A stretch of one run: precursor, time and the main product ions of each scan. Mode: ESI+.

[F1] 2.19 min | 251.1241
251.1249 100
217.1101 3
233.1694 3
235.0815 3
235.0477 2
184.1668 2
229.0770 2
247.0857 2
232.0818 2
240.2000 2
131.0827 2
238.0656 2
170.0779 1
207.0997 1

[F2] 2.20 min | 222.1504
222.1481 100
123.0870 18
187.0986 17
219.0471 9
160.9791 9
205.1031 9
136.1183 7
187.0758 7
95.0885 6
205.0628 6
175.0435 6
204.1127 6
178.1177 5
131.0424 5

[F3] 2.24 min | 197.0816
182.0569 100
91.0553 69
151.0460 63
107.0359 51
137.0952 47
153.0983 42
125.0650 32
169.1114 30
179.0535 29
181.0905 24
191.9422 24
181.1106 13
179.8673 9

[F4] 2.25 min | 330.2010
149.0547 100
328.1777 31
313.1986 24
167.0692 24
314.2103 23
149.0174 21
165.0586 21
216.1395 21
312.2193 19
132.1047 18
311.1791 18
163.0515 18
110.0604 17
231.0778 17

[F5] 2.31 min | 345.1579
345.1573 100
163.0761 50
156.0784 23
327.1955 23
110.0721 17
224.0701 11
343.1993 9
328.1917 8
105.0291 8
164.0720 6
273.1525 6
343.2288 6
133.0913 5
310.1687 5

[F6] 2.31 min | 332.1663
149.0605 100
150.0616 22
315.1308 13
268.1560 12
146.0433 12
116.0721 11
105.0295 10
173.0895 10
286.1585 10
270.1945 8
173.1360 8
206.1538 8
149.0317 8
190.1367 8

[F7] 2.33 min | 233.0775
233.0755 100
214.1418 21
173.0797 8
102.0528 6
172.1325 5
107.0914 5
214.1151 5
216.1288 4
139.0866 4
171.1426 4
215.1147 4
186.1545 4
93.0716 4
125.0972 4

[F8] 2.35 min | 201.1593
201.1616 100
184.1711 12
183.1468 10
165.1457 5
184.1394 4
86.0993 3
99.0760 3
182.1519 2
164.0782 2
93.0565 2
95.0702 2
139.1114 2
109.1048 1
147.1234 1

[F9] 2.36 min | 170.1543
170.1546 100
153.0873 12
143.0875 11
95.0668 11
143.1606 10
151.0777 10
109.0724 10
135.0843 10
93.0680 9
154.1207 8
125.0630 8
126.1317 8
128.1424 7
142.9580 7

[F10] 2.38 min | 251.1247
233.0858 100
214.1212 55
232.1625 54
210.0820 51
215.1229 50
235.1074 47
236.1369 47
192.1244 46
96.0953 44
155.1073 44
193.0423 42
157.0875 41
132.0635 40
151.1191 40

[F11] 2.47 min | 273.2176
273.2171 100
114.0500 17
255.1259 16
160.0612 14
226.1806 10
241.0663 10
226.1516 8
257.1350 8
125.0571 8
236.1194 8
172.0540 8
254.1649 8
239.0500 7
86.0891 7

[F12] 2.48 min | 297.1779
297.1780 100
295.1817 13
295.1564 10
295.1096 10
182.1182 9
214.0039 9
261.1599 9
195.1363 9
110.0998 9
169.0415 9
232.1043 8
247.0643 8
97.0126 7
263.1078 7

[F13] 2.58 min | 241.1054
241.1034 100
205.0798 10
179.0757 10
107.0874 9
223.1232 9
143.1090 9
111.0756 8
224.1285 7
225.2132 6
135.0239 5
239.1758 5
224.1682 5
127.0760 5
239.1306 5

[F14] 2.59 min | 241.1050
241.1048 100
223.1347 7
161.0908 6
179.0721 5
224.1575 5
224.0991 5
224.1851 5
223.1088 5
135.1118 4
194.1211 4
195.1055 4
207.0939 4
211.0762 4
201.1566 4

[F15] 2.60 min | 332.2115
149.0592 100
272.1855 45
172.1301 42
200.1038 26
330.1949 20
314.2132 13
282.1657 12
197.0798 10
315.1827 9
295.1615 8
116.0635 8
300.2039 8
313.2414 7
330.1113 7

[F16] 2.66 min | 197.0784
197.0768 100
133.0993 14
161.0963 13
129.0548 12
133.0574 11
179.0964 11
179.1156 10
91.0519 6
133.0838 6
180.1066 6
78.8945 5
155.0786 5
170.0991 5
152.0632 5

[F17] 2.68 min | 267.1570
267.1538 100
249.1113 25
250.1161 5
134.0484 4
249.0705 4
187.0774 4
248.0991 4
219.1129 3
107.0912 3
159.0687 3
159.0842 3
231.1011 3
233.0612 3
249.2691 2

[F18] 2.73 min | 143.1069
125.0950 100
97.1032 61
96.0900 28
98.0720 25
115.0765 17
126.1157 16
125.0622 12
107.0715 11
127.1042 10
99.0752 5
83.0773 4

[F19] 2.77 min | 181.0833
181.0824 100
165.0861 2
163.1164 2
153.0951 2
162.0521 2
166.1300 1
113.9661 1
113.0661 1
107.0781 1
123.0416 1
135.1227 1
137.0700 1
81.0332 1
109.0600 1

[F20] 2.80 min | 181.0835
181.0832 100
121.0983 6
159.9693 5
109.0304 5
165.1045 4
94.0679 3
135.0745 3
147.0822 3
163.1373 3
110.0410 3
111.0487 2
135.1147 2
172.0653 2
139.8338 1

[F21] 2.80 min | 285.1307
285.1316 100
283.1573 26
269.1821 13
248.1331 12
283.1147 9
283.2063 9
267.1240 9
267.1671 9
259.2002 8
193.0257 7
172.1407 7
157.1242 6
167.0808 6
84.0377 6

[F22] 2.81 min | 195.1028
195.0989 100
177.0928 28
131.0871 28
179.1113 24
133.0891 21
91.0418 19
154.1316 19
117.0704 16
122.1004 16
186.1517 16
139.1212 15
105.0766 15
164.1079 15
167.1094 15

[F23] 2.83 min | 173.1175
109.1048 100
155.0989 68
128.1471 60
128.1255 28
100.0219 27
95.0835 22
127.1123 21
154.0952 20
154.1133 16
119.0844 4

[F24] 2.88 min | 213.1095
213.1093 100
106.0378 19
194.1157 12
152.1254 10
150.0646 9
154.1239 9
187.0957 9
114.1254 8
149.0643 8
131.0769 8
167.1090 8
121.1018 7
166.1172 7
167.1355 7

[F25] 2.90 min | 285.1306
285.1292 100
283.1200 32
283.2054 13
267.1571 9
266.2473 9
173.1001 8
123.0810 8
283.1740 8
250.1519 8
95.0635 8
260.7321 8
267.0975 8
130.1249 8
122.0570 7

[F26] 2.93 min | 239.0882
239.0848 100
163.0716 99
105.0324 78
101.0608 49
117.0840 46
223.0997 43
179.1095 42
121.0953 41
153.0911 38
163.0459 36
109.0999 35
139.0343 35
155.0751 35
137.0968 35

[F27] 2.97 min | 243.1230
227.1260 100
225.1083 83
189.1111 69
224.1280 57
125.0964 39
171.0985 31
207.1007 29
198.1900 26
209.1149 23
226.1242 22
161.0955 21
161.0780 21
91.0544 19
189.0707 19

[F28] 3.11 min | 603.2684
415.1625 100
263.0782 26
416.1657 23
245.0689 19
227.0601 15
433.1735 7
417.1603 4
264.0874 4
228.0618 4
209.0520 3
416.0857 3
337.1043 3
415.0539 2
246.0682 2

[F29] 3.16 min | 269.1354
269.1350 100
267.1235 15
251.1356 7
252.1600 6
267.1901 5
252.1302 4
267.1579 3
234.1486 3
109.0996 3
112.0791 3
248.0748 3
99.0421 3
249.1214 3
126.0865 3

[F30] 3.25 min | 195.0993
195.0978 100
149.0979 20
121.1030 10
81.0674 7
179.1488 6
151.0964 5

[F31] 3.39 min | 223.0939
223.0936 100
183.0972 7
205.1297 7
207.1466 7
121.0249 6
138.0972 6
189.1303 5
121.1055 5
145.0153 5
177.0369 5
97.0981 4
105.0315 4
164.0972 4
177.1434 4

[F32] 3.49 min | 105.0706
105.0329 100
105.0732 97
105.3398 4

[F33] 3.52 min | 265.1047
265.1061 100
229.1216 4
229.1469 4
247.1186 3
95.0840 2
178.0520 2
247.0773 2
246.1402 2
180.0928 2
246.1744 2
93.0711 2
263.1841 2
247.2156 2
230.1214 2

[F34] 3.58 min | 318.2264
316.2534 100
150.0624 92
142.1223 86
149.0607 82
99.0806 80
182.1178 70
200.1284 52
214.1367 45
146.0649 34
189.1297 32
299.1558 32
202.1396 31
164.0923 30
316.1895 29

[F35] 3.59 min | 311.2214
293.2122 100
275.1988 61
155.1106 19
99.0802 19
294.2168 18
309.1957 18
139.1113 18
293.1634 18
177.1267 17
151.1110 15
125.0940 14
291.1832 13
276.2030 13
227.1320 12

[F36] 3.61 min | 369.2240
369.2202 100
367.2013 62
367.2571 43
351.2047 9
367.1393 6
367.0930 5
225.1085 5
351.2481 5
354.2427 5
179.1114 4
340.2246 4
184.1269 4
184.1072 4
352.2248 4

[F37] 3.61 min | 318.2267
142.1220 100
318.2307 63
149.0609 60
99.0779 54
150.0598 51
316.2388 47
186.1111 43
184.1297 38
300.1867 33
202.1479 33
152.0599 33
189.1333 29
200.1321 28
281.2175 25

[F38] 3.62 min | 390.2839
390.2817 100
104.0713 40
276.1842 17
204.1604 11
186.1513 7
388.2690 6
233.0798 4
155.1074 4
203.0755 3
212.1672 3
313.1762 3
343.2496 3
281.1509 3
370.1505 3

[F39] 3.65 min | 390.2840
390.2813 100
388.2617 23
104.0658 16
372.2682 13
388.2015 11
204.1615 10
293.2199 9
352.2173 8
370.2204 8
202.1429 8
371.2021 8
189.1150 8
276.1867 7
372.1865 7

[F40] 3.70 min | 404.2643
404.2641 100
118.0482 40
233.0691 19
402.2373 15
221.1187 12
402.2775 11
125.0974 10
221.0989 10
118.0904 9
244.1559 9
386.2243 9
291.2027 9
291.1722 8
172.1412 8

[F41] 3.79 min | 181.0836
181.0832 100
163.0762 11
163.1228 9
173.0135 5
95.0869 4
85.0958 4
153.0851 4
97.0009 3
107.0599 3
165.1280 3
122.1023 3
135.0843 2

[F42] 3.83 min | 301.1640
283.1531 100
225.1094 19
243.1225 15
284.1617 13
207.1013 8
242.2077 8
179.1068 7
301.1641 6
179.0849 6
284.2216 6
133.0971 5
161.1012 5
112.0732 5
282.2074 5

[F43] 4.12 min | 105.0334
105.0346 100
105.0686 15

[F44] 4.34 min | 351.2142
351.2106 100
349.1974 40
277.2144 4
317.2092 3
109.0632 3
213.1492 3
229.1321 2
335.2390 2
265.1517 2
313.1784 2
306.1972 2
135.1200 2
333.1629 2
297.1863 2

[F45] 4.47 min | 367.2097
367.2093 100
365.1356 93
365.1917 31
365.2785 19
182.1145 11
279.1134 11
221.1183 10
293.1302 9
349.1927 7
351.2468 6
181.0787 5
261.1168 5
351.2163 5
349.2576 5

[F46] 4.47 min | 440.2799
440.2753 100
286.1983 13
292.2250 12
438.3010 10
211.1293 10
422.2655 9
311.2144 9
293.1951 8
438.2422 8
274.2222 8
424.2630 8
130.0515 7
423.2675 6
291.1985 6

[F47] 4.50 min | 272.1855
254.1707 100
236.1675 76
226.1833 39
116.1077 30
166.0832 30
253.1703 30
255.0984 30
156.1166 25
237.1526 25
170.1196 24
255.1815 23
236.1210 22
88.0844 21
184.1706 21

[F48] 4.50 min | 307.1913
291.1913 100
105.0674 59
288.1545 45
289.1787 44
305.1588 36
147.1220 33
137.0992 31
171.1201 31
273.1880 30
181.0950 30
207.1238 29
288.1936 29
193.1137 29
305.1399 29

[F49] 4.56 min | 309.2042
291.1961 100
293.2170 42
292.2024 32
289.1815 29
275.2010 29
307.1925 24
273.1866 20
193.1232 18
95.0819 15
133.1012 14
99.0795 12
245.1936 11
151.1117 11
307.1601 10

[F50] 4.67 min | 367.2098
367.2098 100
365.1345 65
195.0999 58
365.1974 31
223.0933 14
249.1067 14
351.2189 7
279.1182 7
196.1044 6
349.1968 4
221.1175 4
277.2204 3
207.0871 3
199.1379 3

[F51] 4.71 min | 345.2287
163.0780 100
105.0355 30
245.1372 25
164.0768 21
173.1210 21
329.2155 17
343.2174 14
211.1311 13
139.1156 12
167.1030 12
327.2032 12
309.2186 11
125.0965 10
188.1304 10

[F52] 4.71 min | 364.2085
195.0994 100
233.1523 43
362.2381 40
107.0813 37
223.0952 35
347.1909 31
362.1979 30
313.2311 30
345.2220 29
221.1172 28
247.0717 28
263.1238 26
189.1072 25
362.1750 25

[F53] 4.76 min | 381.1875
381.1871 100
211.0942 28
148.0564 13
379.2065 12
130.0544 12
379.1719 10
362.2374 9
193.0807 8
217.1937 8
379.2456 8
195.0991 6
364.2424 6
333.2130 6
161.1328 6

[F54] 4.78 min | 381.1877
381.1898 100
148.0615 42
130.0491 26
235.2046 18
379.1979 14
211.0883 13
217.1980 10
335.2268 8
195.0883 7
365.2445 6
364.2413 6
336.2152 6
109.1031 6
130.0280 5

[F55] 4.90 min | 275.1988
275.1960 100
163.1116 14
175.1424 14
259.2027 13
119.0826 12
95.0836 11
187.1551 11
217.1711 10
105.0717 10
207.1307 10
123.1145 10
159.1102 9
177.1359 9
93.0737 9

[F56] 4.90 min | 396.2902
396.2883 100
113.0974 8
380.2422 7
105.0707 7
227.1296 6
251.2005 6
380.2066 6
148.0583 6
394.2271 6
330.2257 5
148.0463 4
378.2452 4
223.2092 4
337.2394 4

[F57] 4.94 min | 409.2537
409.2550 100
407.2243 16
148.0601 10
407.2986 8
407.3347 7
393.2689 7
392.2590 6
277.2162 5
291.1928 4
193.1189 4
243.1275 4
293.2090 4
389.3188 4
390.1859 4

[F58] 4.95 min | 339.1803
337.1027 100
339.1793 68
337.2350 26
337.1998 14
211.0905 8
293.2075 5
337.2820 5
161.0976 4
322.2151 4
193.1234 4
97.1026 4
321.2077 3
194.1150 3
189.1214 3

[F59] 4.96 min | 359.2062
359.2068 100
341.1965 98
189.1098 51
197.1141 32
125.0960 29
163.0745 26
342.2018 21
279.2319 19
171.1024 17
107.0849 16
190.1185 16
207.0986 15
357.2030 14
313.1956 13

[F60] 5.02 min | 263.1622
263.1661 100
261.2241 39
261.1177 19
175.1171 15
185.1376 15
244.1316 15
131.0737 14
162.1246 13
147.1073 12
191.1392 12
206.2048 12
151.0759 11
119.0883 11
243.2162 11

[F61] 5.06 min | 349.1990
349.1965 100
275.1256 48
189.0890 21
347.1508 18
347.1758 15
331.2025 14
332.1917 13
203.0871 13
315.2009 10
203.1192 9
248.1369 8
277.1319 8
322.2041 7
233.1175 7

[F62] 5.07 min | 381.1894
381.1925 100
379.2373 21
198.2226 20
247.1306 13
253.1054 9
104.0731 8
379.1332 7
254.1124 7
254.1757 7
235.1994 7
109.1038 6
155.1130 6
235.0678 6
220.1183 6

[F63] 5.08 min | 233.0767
233.0755 100
143.0845 3
105.0295 3
215.0246 3
215.1315 3
93.0600 2
153.1012 2
209.0300 2
127.1141 2
208.9897 1

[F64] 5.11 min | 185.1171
167.1054 100
121.0639 63
100.0674 54
116.1078 46
169.1188 43
166.1050 39
121.1081 35
168.0824 35
169.0780 31
123.1446 26
93.0677 20
173.1100 17

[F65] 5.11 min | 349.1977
349.1936 100
275.1176 54
203.1043 30
331.1883 13
332.1880 10
347.1940 9
247.1287 9
333.1998 8
181.0730 8
277.1351 7
276.1326 7
291.1501 7
275.1877 6
289.1398 5

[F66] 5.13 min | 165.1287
121.0991 100
119.0726 82
135.1201 79
106.0403 76

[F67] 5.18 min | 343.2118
163.0746 100
201.1125 23
105.0342 16
155.1084 13
157.1261 12
189.1133 12
164.0787 11
165.0796 11
183.1002 9
209.1227 8
137.0871 8
215.1238 8
324.2451 8
325.2578 8

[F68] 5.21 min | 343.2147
163.0753 100
325.1971 14
171.1026 14
201.1113 11
195.1396 11
173.1236 11
325.2495 10
148.0636 10
293.2073 10
324.2191 9
155.1076 9
324.1810 9
324.2567 9
105.0353 9

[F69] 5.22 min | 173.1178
173.1150 100
109.1006 50
155.1047 15
137.0924 9
113.1020 9
156.1066 8
128.1106 8
110.0986 8
116.9651 7
155.0848 7
95.0809 7
154.1292 7
125.0922 6
165.0973 6

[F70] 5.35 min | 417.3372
235.2057 100
217.1916 53
399.3221 50
253.2177 40
415.2422 39
137.1314 32
262.1847 32
279.2180 28
229.1432 27
415.2070 26
97.1043 25
211.1680 23
247.1577 23
95.0924 22

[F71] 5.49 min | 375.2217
277.2159 100
278.2204 37
149.0594 30
295.2278 21
357.1928 18
279.2220 16
293.2101 14
259.2134 13
357.2159 13
99.0792 11
105.0351 9
165.1234 9
113.0990 8
373.2100 8

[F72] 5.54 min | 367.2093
365.1367 100
207.0988 59
367.2092 36
365.2316 29
221.1155 14
291.1883 13
195.1022 10
349.2129 8
183.0554 7
351.2576 6
184.1056 6
348.2429 6
99.0778 6
209.1054 6

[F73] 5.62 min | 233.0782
233.0803 100
102.0295 15
158.0924 7
137.1301 6
101.0243 6
171.1186 6
121.1041 5
191.1883 5
161.1268 5
160.1114 5
151.1138 4
217.1930 4
215.1716 4
195.1483 4

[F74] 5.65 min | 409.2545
409.2485 100
407.2422 66
321.1585 29
391.2569 23
269.1266 18
188.0318 18
163.1141 15
255.1232 14
297.1678 14
277.2085 14
292.1962 12
265.1370 11
279.1404 11
295.1948 10

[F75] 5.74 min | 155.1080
109.0982 100
155.1096 51
138.0297 23
111.0838 18
137.0875 13

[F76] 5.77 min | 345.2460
163.0751 100
263.2338 56
105.0336 33
97.1037 22
281.2346 19
164.0780 18
171.1061 18
173.1171 17
111.1193 17
105.0128 17
245.2295 17
245.2124 14
327.2160 12
165.1256 12

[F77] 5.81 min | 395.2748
395.2733 100
279.2227 5
393.2437 4
377.2608 3
189.1111 2
175.1118 2
195.1329 1
293.2070 1
295.2249 1
245.1735 1
378.2074 1
254.1445 1
277.1831 1
375.2549 1

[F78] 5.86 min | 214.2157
214.2156 100
102.0804 5
107.0815 5
195.0870 4
197.1180 4
149.1310 3
150.1345 3
95.0850 3
109.1028 3
195.1052 3
116.0998 3
195.1323 3
137.0958 3
113.0857 2

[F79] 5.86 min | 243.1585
243.1582 100
183.1749 28
184.1820 14
187.1317 10
165.1530 9
123.1209 8
224.1673 8
159.1190 7
95.0768 7
169.1164 7
161.1015 6
207.1761 6
186.1265 6
168.0593 5

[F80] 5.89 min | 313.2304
149.0588 100
279.2310 37
293.2060 36
294.2108 24
295.2297 24
219.2032 22
243.2076 20
277.2146 18
294.1800 17
183.1385 16
261.2194 16
181.1166 16
141.1299 15
105.0339 15

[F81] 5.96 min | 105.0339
105.0339 100
103.0556 2

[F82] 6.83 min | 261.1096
261.1086 100
245.2115 3
147.1207 3
165.1291 3
242.1380 2
179.1421 2
217.1913 2
245.2410 2
259.2533 1

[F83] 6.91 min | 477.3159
477.3167 100
335.2160 60
247.1241 24
475.3173 22
336.2245 18
271.0805 16
475.2491 11
458.3309 10
293.2173 10
346.2258 9
335.1635 8
317.1996 8
475.3615 8
459.2967 8

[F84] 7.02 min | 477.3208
477.3185 100
335.2220 57
247.1348 54
183.0986 38
417.3012 26
249.1419 21
182.1155 19
317.1927 18
319.2166 17
336.2208 17
247.1071 17
219.1065 17
307.1838 17
475.2658 13

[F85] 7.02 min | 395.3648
395.3593 100
295.2257 45
378.3201 26
107.0843 19
147.1201 19
277.2165 19
131.1161 18
367.3667 18
377.3190 18
183.1339 16
130.1081 16
195.1270 16
279.2303 16
253.1848 15

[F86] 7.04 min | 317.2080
317.2070 100
149.0602 70
150.0695 12
105.0302 8
148.1347 6
173.1219 5
315.0580 5
245.2231 5
180.1188 4
255.2471 4
151.0695 4
222.1216 4
106.0316 3
256.2440 3

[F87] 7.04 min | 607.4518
295.2271 100
277.2152 79
293.2130 51
605.4413 32
278.2200 27
607.4503 24
296.2324 24
607.4437 23
189.1133 21
605.3652 18
279.2262 17
589.4547 17
275.2038 17
291.1895 17

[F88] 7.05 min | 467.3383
352.2849 100
353.2869 24
279.2307 19
277.2126 17
295.2244 12
308.2972 11
155.1065 11
154.1257 10
179.1362 10
189.1097 9
334.2774 9
188.1284 7
293.2117 7
450.3540 7

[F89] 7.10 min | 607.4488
295.2263 100
277.2128 69
605.4345 61
293.2136 41
354.2948 34
589.4454 27
604.4074 27
189.1084 27
605.3488 24
417.3323 18
278.2211 17
296.2268 17
294.2166 16
259.2077 16

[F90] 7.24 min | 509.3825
229.1424 100
321.2770 31
491.3813 30
507.3484 15
322.2808 15
507.3860 14
230.1491 14
245.2197 7
492.3521 6
109.1036 5
211.1288 5
507.2831 5
263.2331 5
337.2685 5

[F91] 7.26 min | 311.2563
293.2135 100
279.2342 98
183.1371 89
309.2325 47
113.0932 39
251.2349 29
279.1920 29
155.1057 26
257.1793 26
111.1125 26
261.2141 26
275.1809 26
179.1471 24
295.2163 24

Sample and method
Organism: Homo sapiens
Mass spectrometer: maXis
Treatment: decomposition of donor body outdoors
Method: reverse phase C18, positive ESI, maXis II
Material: skin swab
Clinical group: deceased
Extract: 80% methanol
Title: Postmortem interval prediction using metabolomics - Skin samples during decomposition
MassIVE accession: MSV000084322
